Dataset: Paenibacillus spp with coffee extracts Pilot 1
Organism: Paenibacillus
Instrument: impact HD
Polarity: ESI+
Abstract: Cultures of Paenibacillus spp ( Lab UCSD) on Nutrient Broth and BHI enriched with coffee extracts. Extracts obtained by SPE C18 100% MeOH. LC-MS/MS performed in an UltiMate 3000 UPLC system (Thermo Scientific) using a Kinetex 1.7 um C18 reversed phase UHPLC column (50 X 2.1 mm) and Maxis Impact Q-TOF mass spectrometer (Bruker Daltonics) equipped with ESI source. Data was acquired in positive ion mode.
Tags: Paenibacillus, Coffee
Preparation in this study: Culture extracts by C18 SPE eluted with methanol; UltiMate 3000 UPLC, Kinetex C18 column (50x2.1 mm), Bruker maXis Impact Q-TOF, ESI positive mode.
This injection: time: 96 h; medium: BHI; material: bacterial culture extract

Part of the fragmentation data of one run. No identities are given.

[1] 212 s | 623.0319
MAJOR (above 40% of base peak): 477.984,540.003,623.032
MODERATE (10-40%): 331.941,393.961,413.968,415.965,455.981,475.989,558.015

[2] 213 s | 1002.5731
MAJOR (above 40% of base peak): 383.220,627.351
MODERATE (10-40%): 229.134,230.093,245.104,286.161,384.220,628.354,790.417,1002.571

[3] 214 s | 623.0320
MAJOR (above 40% of base peak): 477.984,540.003,623.031
MODERATE (10-40%): 331.941,393.962,413.968,415.965,455.981,475.988,558.014

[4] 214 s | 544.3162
MAJOR (above 40% of base peak): 110.034,116.036,127.053,155.052,183.122,229.135
MODERATE (10-40%): 70.021,211.121,392.219,461.279

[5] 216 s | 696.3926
MAJOR (above 40% of base peak): 245.094
MODERATE (10-40%): 70.021,200.116,246.097,342.170,455.260,472.288,583.322,584.325,638.351

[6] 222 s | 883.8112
MAJOR (above 40% of base peak): 226.098,340.150,344.169,453.240
MODERATE (10-40%): 173.101,227.082,245.097,425.243,817.106,817.444

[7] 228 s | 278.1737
MAJOR (above 40% of base peak): 91.015,105.033,117.035,155.056,191.061,205.078,218.087,233.112
MODERATE (10-40%): 179.059,203.062

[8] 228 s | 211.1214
MAJOR (above 40% of base peak): 70.021,98.022,114.057,115.020,138.097,143.030,154.045,169.051,183.066,211.122

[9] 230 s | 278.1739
MAJOR (above 40% of base peak): 91.015,105.033,117.035,191.061,205.078,218.087,233.112
MODERATE (10-40%): 155.056,179.059,203.062

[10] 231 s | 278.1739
MAJOR (above 40% of base peak): 91.015,105.033,117.035,179.059,191.061,205.078,218.087,233.112
MODERATE (10-40%): 155.056,203.062

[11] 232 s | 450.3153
MAJOR (above 40% of base peak): 321.244,339.257,414.291
MODERATE (10-40%): 135.085,147.086,158.053,161.104,201.139,215.157,415.295

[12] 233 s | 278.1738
MAJOR (above 40% of base peak): 91.014,105.033,117.035,191.060,205.077,218.087,233.112
MODERATE (10-40%): 155.056,179.059,203.062

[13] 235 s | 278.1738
MAJOR (above 40% of base peak): 91.015,105.033,117.035,191.061,205.078,218.087,233.112
MODERATE (10-40%): 155.056,178.051,179.059

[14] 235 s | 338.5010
MAJOR (above 40% of base peak): 110.035
MODERATE (10-40%): 70.022,84.040,98.937,120.045,129.069,130.054,147.082,244.148,292.969

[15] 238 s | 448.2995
MAJOR (above 40% of base peak): 355.252
MODERATE (10-40%): 161.068,175.085,319.229,337.240,356.256
MINOR (below 10%): 159.088,161.103,173.069,271.187

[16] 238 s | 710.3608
MAJOR (above 40% of base peak): 281.115,309.112
MODERATE (10-40%): 282.120,310.115,438.163,710.362
MINOR (below 10%): 86.056,214.032,229.134,439.163

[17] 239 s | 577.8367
MAJOR (above 40% of base peak): 229.133
MODERATE (10-40%): 120.047,188.118,223.133,230.138,245.145,251.131,273.142,522.271,577.839

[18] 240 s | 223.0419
MAJOR (above 40% of base peak): 190.977,207.009,208.989
MODERATE (10-40%): 183.064,196.950,209.989
MINOR (below 10%): 150.994,169.007,191.977,210.986

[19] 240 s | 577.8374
MAJOR (above 40% of base peak): 188.119,229.134
MODERATE (10-40%): 120.048,132.049,230.137,245.143,251.133,273.145,376.219,577.842

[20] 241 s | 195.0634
MAJOR (above 40% of base peak): 138.035
MODERATE (10-40%): 83.019,110.035,123.009,195.063
MINOR (below 10%): 98.022,109.003,139.037,150.939,154.043

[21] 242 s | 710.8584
MAJOR (above 40% of base peak): 281.115
MODERATE (10-40%): 282.118,300.106,309.111,310.116,431.269,438.160,710.854
MINOR (below 10%): 86.056,225.048

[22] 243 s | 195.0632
MAJOR (above 40% of base peak): 138.035
MODERATE (10-40%): 110.035,123.008,195.063
MINOR (below 10%): 83.019,98.022,109.004,111.019,139.037,154.043

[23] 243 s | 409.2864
MAJOR (above 40% of base peak): 159.088,355.252
MODERATE (10-40%): 133.068,135.084,145.070,147.086,161.104,173.105,337.240,356.255

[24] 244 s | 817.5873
MAJOR (above 40% of base peak): 355.252,373.264
MODERATE (10-40%): 337.242,356.255,374.266,391.273
MINOR (below 10%): 155.054,319.228,357.259,409.284

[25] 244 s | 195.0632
MAJOR (above 40% of base peak): 138.035
MODERATE (10-40%): 110.035,123.009,195.064
MINOR (below 10%): 83.019,98.022,109.003,111.019,139.038,154.045

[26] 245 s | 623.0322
MAJOR (above 40% of base peak): 477.985,540.004,623.032
MODERATE (10-40%): 331.941,393.962,413.969,415.966,455.982,475.989,558.015

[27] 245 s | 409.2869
MAJOR (above 40% of base peak): 159.089,161.104,355.252
MODERATE (10-40%): 110.036,135.085,147.087,199.124,213.141,337.239,356.256

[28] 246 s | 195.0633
MAJOR (above 40% of base peak): 138.035
MODERATE (10-40%): 83.019,110.035,123.009,195.063
MINOR (below 10%): 70.022,98.022,109.003,139.038,154.046

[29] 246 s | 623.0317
MAJOR (above 40% of base peak): 477.985,540.003,623.032
MODERATE (10-40%): 331.941,393.961,413.969,415.966,455.982,475.990,558.014

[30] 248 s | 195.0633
MAJOR (above 40% of base peak): 138.034
MODERATE (10-40%): 110.035,123.009,195.063
MINOR (below 10%): 69.000,83.019,98.021,109.003,139.037,154.044

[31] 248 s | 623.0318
MAJOR (above 40% of base peak): 540.003,623.031
MODERATE (10-40%): 331.941,393.962,413.968,415.965,455.981,475.989,477.984,558.015

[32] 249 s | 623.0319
MAJOR (above 40% of base peak): 540.003,623.031
MODERATE (10-40%): 331.942,393.962,413.969,415.966,455.982,475.988,477.984,558.014

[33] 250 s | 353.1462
MAJOR (above 40% of base peak): 353.146
MODERATE (10-40%): 110.036
MINOR (below 10%): 86.056,104.956,120.045,130.034,145.069,159.090,234.176,278.191

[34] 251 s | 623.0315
MAJOR (above 40% of base peak): 540.004,623.031
MODERATE (10-40%): 331.941,393.962,413.969,415.964,455.981,475.989,477.984,558.014

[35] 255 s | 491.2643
MAJOR (above 40% of base peak): 431.239,449.250
MODERATE (10-40%): 413.229,432.247,450.255
MINOR (below 10%): 195.064,395.216,429.205,433.250,467.267

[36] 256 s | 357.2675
MAJOR (above 40% of base peak): 81.028,95.046,107.049,119.050,121.066,133.069,135.086,147.086,161.105,175.121

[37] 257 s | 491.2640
MAJOR (above 40% of base peak): 431.240,449.249
MODERATE (10-40%): 450.256
MINOR (below 10%): 110.035,229.132,395.218,413.225,432.239,451.255,467.265

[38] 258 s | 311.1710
MAJOR (above 40% of base peak): 209.094
MODERATE (10-40%): 111.008,153.024,191.081,210.097,237.090
MINOR (below 10%): 98.938,125.025,135.011,181.095

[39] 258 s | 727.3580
MAJOR (above 40% of base peak): 183.124,211.122,374.151,402.150
MODERATE (10-40%): 116.036,307.070,326.195,375.153,403.150,499.199

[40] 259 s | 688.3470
MAJOR (above 40% of base peak): 183.123,211.121,335.138,363.135
MODERATE (10-40%): 184.127,229.135,268.055,326.194,336.140,364.136

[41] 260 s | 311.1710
MAJOR (above 40% of base peak): 209.093
MODERATE (10-40%): 153.024,167.032,185.045,191.083,210.100,213.041,237.088
MINOR (below 10%): 98.938,266.110

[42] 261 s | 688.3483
MAJOR (above 40% of base peak): 183.124,211.121,335.139,363.133
MODERATE (10-40%): 268.054,326.193,336.141,364.138,428.209,447.234

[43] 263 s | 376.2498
MAJOR (above 40% of base peak): 376.249
MODERATE (10-40%): 209.106,275.159,292.187,293.172,302.172
MINOR (below 10%): 126.022,208.122,218.107,303.176

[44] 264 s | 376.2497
MAJOR (above 40% of base peak): 376.249
MODERATE (10-40%): 209.105,218.107,275.159,292.186,293.172,302.172
MINOR (below 10%): 208.121,303.176,358.238

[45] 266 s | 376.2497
MAJOR (above 40% of base peak): 376.249
MODERATE (10-40%): 209.107,218.108,275.159,292.187,293.172,302.172
MINOR (below 10%): 125.037,208.123,303.176

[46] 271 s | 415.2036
MAJOR (above 40% of base peak): 119.051
MODERATE (10-40%): 107.049,135.049
MINOR (below 10%): 91.014,110.035,117.035,120.055

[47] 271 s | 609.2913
MAJOR (above 40% of base peak): 119.051,195.064
MODERATE (10-40%): 135.049,196.066
MINOR (below 10%): 107.050,120.053,138.034,147.034,437.184,438.191

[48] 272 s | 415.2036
MAJOR (above 40% of base peak): 119.051
MODERATE (10-40%): 120.055,135.049
MINOR (below 10%): 91.015,107.049,110.034,117.036,133.033,371.201

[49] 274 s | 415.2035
MAJOR (above 40% of base peak): 119.051
MODERATE (10-40%): 107.049,110.035,135.047,210.199,216.927
MINOR (below 10%): 84.039,91.015,120.053,253.209

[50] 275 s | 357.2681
MAJOR (above 40% of base peak): 107.048,109.065,121.067,133.069,135.085,147.086,159.089,161.103,215.158,357.269

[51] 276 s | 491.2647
MAJOR (above 40% of base peak): 431.240,449.251
MODERATE (10-40%): 413.227,429.203,432.241,450.254,467.261
MINOR (below 10%): 201.078,411.188,414.227

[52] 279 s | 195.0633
MAJOR (above 40% of base peak): 138.035
MODERATE (10-40%): 110.035,123.009,195.063
MINOR (below 10%): 70.021,83.019,98.022,109.003,139.036,154.044

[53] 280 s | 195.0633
MAJOR (above 40% of base peak): 138.034
MODERATE (10-40%): 83.020,110.035,123.009,195.063
MINOR (below 10%): 98.022,109.003,139.038,154.044

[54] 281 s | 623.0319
MAJOR (above 40% of base peak): 540.004,623.032
MODERATE (10-40%): 331.942,393.963,413.970,415.965,455.981,475.988,477.985,558.014

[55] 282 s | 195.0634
MAJOR (above 40% of base peak): 138.035
MODERATE (10-40%): 110.035,123.009,195.063
MINOR (below 10%): 83.019,98.022,109.004,139.037,154.044

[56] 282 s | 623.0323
MAJOR (above 40% of base peak): 540.004,623.031
MODERATE (10-40%): 331.942,393.960,413.968,415.964,455.981,475.988,477.984,558.015

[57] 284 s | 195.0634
MAJOR (above 40% of base peak): 138.035
MODERATE (10-40%): 110.035,123.009,195.063
MINOR (below 10%): 69.001,83.019,98.022,109.003,139.037,154.044

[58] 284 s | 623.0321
MAJOR (above 40% of base peak): 477.984,540.003,623.031
MODERATE (10-40%): 331.941,393.962,413.969,415.966,455.981,475.990,558.015

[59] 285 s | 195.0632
MAJOR (above 40% of base peak): 138.035
MODERATE (10-40%): 83.019,110.035,123.009,195.064
MINOR (below 10%): 69.000,98.022,109.003,111.019,139.038

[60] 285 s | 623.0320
MAJOR (above 40% of base peak): 540.003,623.032
MODERATE (10-40%): 331.942,393.962,413.968,415.963,455.981,475.989,477.984,558.014

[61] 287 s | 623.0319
MAJOR (above 40% of base peak): 540.003,623.031
MODERATE (10-40%): 331.940,393.962,413.969,415.965,455.982,475.989,477.985,558.014

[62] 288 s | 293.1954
MAJOR (above 40% of base peak): 95.011,151.081
MODERATE (10-40%): 80.991,105.033
MINOR (below 10%): 107.012,116.952,117.035,128.919,135.086,163.082

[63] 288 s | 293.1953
MAJOR (above 40% of base peak): 151.083
MODERATE (10-40%): 91.013,95.010,98.938
MINOR (below 10%): 80.990,107.012,116.952,133.069,152.084,205.100

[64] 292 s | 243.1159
MAJOR (above 40% of base peak): 98.938,116.950
MODERATE (10-40%): 120.047,134.964,139.968,154.046
MINOR (below 10%): 70.021,98.023,102.928,152.977

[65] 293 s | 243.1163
MAJOR (above 40% of base peak): 98.937,116.951
MODERATE (10-40%): 134.964
MINOR (below 10%): 98.021,103.018,120.046,124.055,152.980,154.043,157.981

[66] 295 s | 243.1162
MAJOR (above 40% of base peak): 98.937
MODERATE (10-40%): 116.952,120.045,134.965,154.044
MINOR (below 10%): 98.020,124.055,139.971,152.979,243.114

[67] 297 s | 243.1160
MAJOR (above 40% of base peak): 98.937,116.950
MODERATE (10-40%): 120.045,134.965,154.044
MINOR (below 10%): 98.022,120.944,124.055,152.976,243.116

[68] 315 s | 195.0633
MAJOR (above 40% of base peak): 138.035
MODERATE (10-40%): 83.019,110.035,123.009,195.063
MINOR (below 10%): 70.021,109.004,139.037,154.045

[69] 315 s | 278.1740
MAJOR (above 40% of base peak): 148.993
MODERATE (10-40%): 91.015,105.033,117.034,179.060,191.060,203.064,205.079,218.087,233.110

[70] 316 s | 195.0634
MAJOR (above 40% of base peak): 138.035
MODERATE (10-40%): 110.035,123.008,195.063
MINOR (below 10%): 70.021,83.019,98.021,109.004,139.038,154.043

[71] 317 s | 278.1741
MAJOR (above 40% of base peak): 148.993
MODERATE (10-40%): 120.995,191.061
MINOR (below 10%): 105.033,117.034,149.996,178.050,205.076,218.087,233.111

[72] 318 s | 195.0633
MAJOR (above 40% of base peak): 138.034
MODERATE (10-40%): 110.035,123.009,195.063
MINOR (below 10%): 69.000,70.021,83.019,109.003,139.038,154.042

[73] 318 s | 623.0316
MAJOR (above 40% of base peak): 540.003,623.031
MODERATE (10-40%): 331.942,393.962,413.969,415.964,455.982,475.988,477.984,558.013

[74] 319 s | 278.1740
MAJOR (above 40% of base peak): 148.993
MODERATE (10-40%): 105.032,117.035,155.055,191.060,218.086,233.110
MINOR (below 10%): 179.060,203.061,204.068

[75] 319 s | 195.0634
MAJOR (above 40% of base peak): 138.035
MODERATE (10-40%): 110.035,123.009,195.064
MINOR (below 10%): 69.001,83.019,109.003,124.078,139.037,154.042

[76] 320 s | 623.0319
MAJOR (above 40% of base peak): 540.003,623.031
MODERATE (10-40%): 331.941,393.962,413.968,415.965,455.981,475.989,477.984,558.013

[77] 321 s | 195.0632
MAJOR (above 40% of base peak): 138.035
MODERATE (10-40%): 110.035,123.009,195.063
MINOR (below 10%): 83.019,109.003,111.039,139.036,154.043

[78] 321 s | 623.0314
MAJOR (above 40% of base peak): 540.003,623.032
MODERATE (10-40%): 331.941,393.961,413.969,415.964,455.983,475.988,477.984,558.014

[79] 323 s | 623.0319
MAJOR (above 40% of base peak): 477.985,540.004,623.032
MODERATE (10-40%): 331.942,393.961,413.969,415.964,455.982,475.988,558.014

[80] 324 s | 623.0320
MAJOR (above 40% of base peak): 540.003,623.032
MODERATE (10-40%): 331.940,393.962,413.967,415.964,455.981,475.990,477.986,558.014

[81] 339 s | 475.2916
MAJOR (above 40% of base peak): 251.028,307.095,363.162
MODERATE (10-40%): 252.031,308.096,364.163
MINOR (below 10%): 104.954,174.987,325.107,419.226

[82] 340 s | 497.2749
MAJOR (above 40% of base peak): 497.274
MODERATE (10-40%): 104.956,186.970,441.210,442.215
MINOR (below 10%): 128.921,172.954,195.065,254.963,385.146

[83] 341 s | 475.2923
MAJOR (above 40% of base peak): 251.028,307.095,363.162
MODERATE (10-40%): 252.031,308.097,364.166
MINOR (below 10%): 104.956,128.921,147.087,419.227

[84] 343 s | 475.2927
MAJOR (above 40% of base peak): 251.028,307.094,363.161
MODERATE (10-40%): 252.031,308.100,364.162
MINOR (below 10%): 104.956,186.969,228.963,419.221

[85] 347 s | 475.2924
MAJOR (above 40% of base peak): 251.029,307.095,363.161
MODERATE (10-40%): 252.030,308.097,364.163
MINOR (below 10%): 104.955,172.951,186.969,419.229

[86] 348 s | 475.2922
MAJOR (above 40% of base peak): 251.028,307.095,363.161
MODERATE (10-40%): 104.955,308.098,364.163
MINOR (below 10%): 128.920,186.969,252.037,269.036

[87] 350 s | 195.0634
MAJOR (above 40% of base peak): 138.035
MODERATE (10-40%): 110.035,123.009,195.063
MINOR (below 10%): 69.000,83.019,109.004,111.037,124.079,139.037

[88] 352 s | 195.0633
MAJOR (above 40% of base peak): 138.034
MODERATE (10-40%): 110.035,123.008,195.064
MINOR (below 10%): 69.000,70.021,83.019,98.023,109.003,139.039

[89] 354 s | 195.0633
MAJOR (above 40% of base peak): 138.035
MODERATE (10-40%): 110.036,123.009,195.064
MINOR (below 10%): 69.002,83.019,109.003,139.038,154.042

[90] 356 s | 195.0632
MAJOR (above 40% of base peak): 138.034
MODERATE (10-40%): 110.035,123.009,195.062
MINOR (below 10%): 83.019,98.021,108.021,109.003,111.038,139.038

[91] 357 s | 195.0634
MAJOR (above 40% of base peak): 138.034
MODERATE (10-40%): 110.035,123.008,195.063
MINOR (below 10%): 70.021,83.018,98.023,109.003,139.037,154.044

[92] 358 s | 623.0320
MAJOR (above 40% of base peak): 540.003,623.031
MODERATE (10-40%): 393.964,413.970,415.964,455.981,475.988,477.984,541.005,558.015

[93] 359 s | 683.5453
MAJOR (above 40% of base peak): 353.255
MODERATE (10-40%): 354.259
MINOR (below 10%): 104.954,128.920,186.970,214.945,228.962,268.981,355.261,519.253

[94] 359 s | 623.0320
MAJOR (above 40% of base peak): 540.003,623.032
MODERATE (10-40%): 331.941,393.960,413.968,415.964,455.981,475.989,477.984,558.015

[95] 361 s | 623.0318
MAJOR (above 40% of base peak): 540.003,623.032
MODERATE (10-40%): 331.941,393.962,413.969,415.963,455.982,475.989,477.986,558.016

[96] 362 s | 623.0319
MAJOR (above 40% of base peak): 477.983,540.004,623.031
MODERATE (10-40%): 331.939,393.961,413.971,415.964,455.982,475.990,558.016

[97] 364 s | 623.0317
MAJOR (above 40% of base peak): 540.004,623.031
MODERATE (10-40%): 331.941,393.961,413.970,415.965,455.981,475.988,477.985,558.016

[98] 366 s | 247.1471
MAJOR (above 40% of base peak): 124.053
MODERATE (10-40%): 107.023,148.058
MINOR (below 10%): 120.044,125.048,154.043

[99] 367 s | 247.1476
MAJOR (above 40% of base peak): 124.053
MODERATE (10-40%): 125.055,148.056,165.085
MINOR (below 10%): 107.022,120.046,154.044,189.086

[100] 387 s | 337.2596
MAJOR (above 40% of base peak): 104.954
MODERATE (10-40%): 90.936,172.951,184.864,186.969
MINOR (below 10%): 254.964,268.979

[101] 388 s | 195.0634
MAJOR (above 40% of base peak): 138.034
MODERATE (10-40%): 110.035,123.009,195.063
MINOR (below 10%): 69.000,83.019,97.001,109.003,139.037,154.041

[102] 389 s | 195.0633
MAJOR (above 40% of base peak): 138.035
MODERATE (10-40%): 83.019,110.035,123.009,195.064
MINOR (below 10%): 70.021,109.004,111.021,139.038,154.041

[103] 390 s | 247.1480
MAJOR (above 40% of base peak): 124.053
MODERATE (10-40%): 148.057,165.085
MINOR (below 10%): 80.908,107.024,120.046,125.057,149.060,166.982

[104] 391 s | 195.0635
MAJOR (above 40% of base peak): 138.034
MODERATE (10-40%): 110.035,123.008,195.063
MINOR (below 10%): 83.020,109.005,111.018,124.015,139.040,154.048

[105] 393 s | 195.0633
MAJOR (above 40% of base peak): 138.035
MODERATE (10-40%): 83.019,110.035,123.009,195.063
MINOR (below 10%): 69.001,81.001,109.004,124.079,139.036

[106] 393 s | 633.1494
MAJOR (above 40% of base peak): 329.231,633.150
MINOR (below 10%): 184.862,286.989,299.046,301.043,330.234,346.776,355.062,357.053

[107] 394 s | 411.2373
MAJOR (above 40% of base peak): 329.230
MODERATE (10-40%): 104.955,330.233
MINOR (below 10%): 172.954,184.866,186.969

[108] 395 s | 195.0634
MAJOR (above 40% of base peak): 110.035,138.034
MODERATE (10-40%): 123.009,195.064
MINOR (below 10%): 69.001,83.019,109.003,139.038,154.045

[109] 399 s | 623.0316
MAJOR (above 40% of base peak): 540.003,623.031
MODERATE (10-40%): 331.939,393.961,413.967,415.964,455.983,475.988,477.983,558.014

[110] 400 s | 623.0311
MAJOR (above 40% of base peak): 477.984,540.002,623.031
MODERATE (10-40%): 351.948,393.964,413.967,455.979,475.986,541.006,558.014

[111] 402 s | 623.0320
MAJOR (above 40% of base peak): 477.984,540.003,623.031
MODERATE (10-40%): 331.941,393.962,413.967,415.965,455.983,475.991,558.014

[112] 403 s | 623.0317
MAJOR (above 40% of base peak): 477.984,540.003,623.032
MODERATE (10-40%): 331.942,393.962,413.969,415.967,455.981,475.991,558.017

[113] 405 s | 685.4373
MAJOR (above 40% of base peak): 685.437
MINOR (below 10%): 104.954,184.862,186.970,214.947,228.961,268.982,346.771,519.258,520.262

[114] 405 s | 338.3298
MAJOR (above 40% of base peak): 104.956
MODERATE (10-40%): 86.021,97.063,121.067,176.038,186.970
MINOR (below 10%): 93.031,109.065,114.054,172.952

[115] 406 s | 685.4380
MAJOR (above 40% of base peak): 685.436
MINOR (below 10%): 176.036,184.865,186.970,214.947,228.965,346.782,519.257,520.264,683.441

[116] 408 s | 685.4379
MAJOR (above 40% of base peak): 685.437
MINOR (below 10%): 184.866,186.968,228.963,268.982,324.794,346.774,421.129,519.262,520.260

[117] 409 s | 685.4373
MAJOR (above 40% of base peak): 685.438
MINOR (below 10%): 104.956,172.954,184.863,186.970,228.963,421.127,519.255,520.261,683.437

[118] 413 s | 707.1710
MAJOR (above 40% of base peak): 707.170
MINOR (below 10%): 184.865,186.972,228.964,266.877,284.799,357.060,359.017,495.260,607.391
